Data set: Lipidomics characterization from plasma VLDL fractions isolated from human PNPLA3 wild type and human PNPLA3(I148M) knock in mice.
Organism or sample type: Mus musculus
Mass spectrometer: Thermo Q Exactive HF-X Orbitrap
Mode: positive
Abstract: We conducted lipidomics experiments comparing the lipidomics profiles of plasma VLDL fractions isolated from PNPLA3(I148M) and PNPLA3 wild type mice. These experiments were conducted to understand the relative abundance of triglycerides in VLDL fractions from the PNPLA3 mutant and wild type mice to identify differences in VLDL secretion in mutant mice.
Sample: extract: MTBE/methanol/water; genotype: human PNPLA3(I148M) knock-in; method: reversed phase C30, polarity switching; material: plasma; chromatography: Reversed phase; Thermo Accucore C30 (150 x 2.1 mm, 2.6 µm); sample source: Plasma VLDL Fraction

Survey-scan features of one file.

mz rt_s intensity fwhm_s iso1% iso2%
820.5254 756 1.1e5 4 - -
700.5742 757 1.3e5 5 - -
211.1441 757 1.3e5 9 - -
321.2034 757 1.2e5 15 - -
392.2880 757 1.5e5 17 - -
254.1610 757 1.5e5 26 - -
212.1759 757 1.2e5 8 - -
216.1595 757 1.1e5 36 - -
231.1197 758 1.4e5 24 - -
457.2771 758 1.3e5 12 - -
251.2230 758 1.2e5 13 - -
240.1530 758 1.2e5 11 - -
830.5678 760 3.4e5 12 41 -
204.1595 760 1.4e5 20 - -
235.1915 761 1.5e5 9 - -
207.0854 761 1.4e5 10 - -
311.2557 761 1.4e5 21 - -
231.1592 761 1.2e5 10 - -
279.1815 762 1.7e5 25 - -
255.0749 762 1.5e5 18 - -
337.2344 762 1.5e5 19 - -
240.1809 762 1.3e5 26 - -
343.1540 763 1.9e5 22 - -
258.1561 763 1.6e5 22 - -
385.2925 763 1.4e5 23 - -
323.2191 763 1.3e5 12 - -
307.2490 763 1.2e5 9 - -
370.3316 764 1.3e5 7 - -
344.0470 764 1.3e5 12 - -
338.2170 764 1.1e5 7 - -
393.3203 765 2.5e5 61 - -
277.1407 765 2.2e5 89 - -
255.2179 765 1.9e5 137 - -
313.1982 765 1.9e5 278 - -
415.3030 765 1.8e5 24 - -
249.1708 765 1.7e5 34 - -
443.1831 765 1.4e5 10 - -
323.1452 765 1.4e5 11 - -
313.1168 765 1.4e5 19 - -
240.1897 765 1.3e5 5 - -
739.5724 765 4.4e5 26 - -
820.5869 765 4.3e5 7 47 -
760.6674 765 3.8e5 35 - -
651.5669 765 3.8e5 13 - -
680.5782 765 3.2e5 52 - -
244.1656 765 2.3e5 43 - -
751.6335 765 2.2e5 50 - -
656.5255 765 2.1e5 7 - -
717.6140 765 2.0e5 27 - -
550.5391 765 1.9e5 25 - -
710.6171 765 1.7e5 15 - -
281.1721 765 1.6e5 47 - -
423.3453 765 1.6e5 19 - -
601.4716 765 1.4e5 14 - -
409.2550 765 1.4e5 23 - -
393.3337 765 1.2e5 4 - -
265.0035 766 2.0e5 21 - -
753.7206 766 1.8e5 13 - -
203.1504 766 1.7e5 52 - -
228.1168 766 1.7e5 28 - -
255.1450 766 1.5e5 28 - -
758.4663 767 4.6e5 11 - -
916.5302 767 2.2e5 10 - -
758.7447 767 2.2e5 9 - -
726.6116 767 2.2e5 14 - -
283.1874 767 1.5e5 30 - -
280.0966 767 1.3e5 7 - -
769.5611 768 4.5e5 7 96 -
398.7621 768 4.4e5 11 58 -
781.0540 768 4.1e5 6 - -
758.1875 768 2.2e5 10 - -
456.7909 768 1.8e5 4 - -
257.1607 768 1.7e5 44 - -
802.6056 768 1.6e5 9 - -
875.7566 768 1.6e5 17 - -
248.1241 768 1.5e5 45 - -
301.4855 768 1.4e5 4 - -
725.6886 769 3.0e5 13 - -
791.6897 769 2.8e5 12 - -
466.4047 769 2.7e5 41 - -
796.5260 769 2.7e5 9 - -
740.5779 769 2.3e5 29 - -
329.1934 769 2.2e5 110 - -
226.0122 769 2.0e5 43 - -
457.2928 769 1.9e5 7 - -
288.9218 769 1.9e5 20 - -
778.0457 769 1.8e5 12 - -
860.7632 769 1.8e5 12 - -
430.3642 769 1.8e5 8 - -
273.1559 769 1.2e5 6 - -
842.5236 770 3.4e5 9 - -
761.6874 770 2.6e5 11 - -
325.1982 770 2.0e5 55 - -
225.0653 770 1.5e5 14 - -
390.2981 770 1.4e5 8 - -
831.7106 770 1.1e5 8 - -
730.6637 771 3.9e5 12 46 -
848.5405 771 3.1e5 11 - -
210.1602 771 1.6e5 18 - -
566.6246 771 1.6e5 5 - -
